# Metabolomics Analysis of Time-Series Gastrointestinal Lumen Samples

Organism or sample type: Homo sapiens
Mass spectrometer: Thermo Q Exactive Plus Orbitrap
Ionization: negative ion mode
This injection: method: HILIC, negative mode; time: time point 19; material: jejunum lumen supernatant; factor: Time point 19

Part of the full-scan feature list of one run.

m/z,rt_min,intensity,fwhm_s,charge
337.738,1.32,4.2e5,2,-
438.647,1.32,3.5e5,2,-
227.829,1.32,2.2e5,2,-
472.843,1.32,2.2e5,2,-
313.837,1.32,2.1e5,2,1
253.808,1.32,1.7e5,2,-
285.858,1.32,1.3e5,2,-
448.648,1.32,1.3e5,2,-
194.891,1.32,1.2e5,2,-
341.920,1.32,1.2e5,2,-
173.117,1.32,1.1e5,3,-
224.835,1.32,8.5e4,2,-
563.551,1.32,7.7e4,2,-
255.832,1.32,6.9e4,2,-
312.869,1.32,6.9e4,2,-
126.510,1.32,6.8e4,2,-
127.298,1.32,6.4e4,2,-
228.827,1.32,6.2e4,2,-
443.642,1.33,1.6e5,3,-
238.931,1.33,1.5e5,3,-
116.024,1.33,1.4e5,15,-
440.643,1.33,1.3e5,2,-
252.001,1.33,7.9e4,2,-
471.616,1.33,7.6e4,2,-
453.095,1.33,6.2e4,2,-
245.803,1.33,8.3e4,3,-
325.165,1.33,6.9e4,4,-
243.159,1.34,2.9e5,2,-
270.206,1.34,2.1e5,2,-
393.170,1.34,6.5e4,3,-
213.962,1.34,6.2e4,2,-
190.841,1.34,5.9e4,2,-
224.802,1.35,3.5e5,2,-
226.800,1.35,2.6e5,2,-
101.932,1.35,2.6e5,2,-
637.358,1.35,1.3e5,3,1
85.003,1.35,1.2e5,16,-
254.980,1.35,4.2e5,2,-
89.023,1.35,3.7e5,4,-
274.038,1.35,5.9e4,2,-
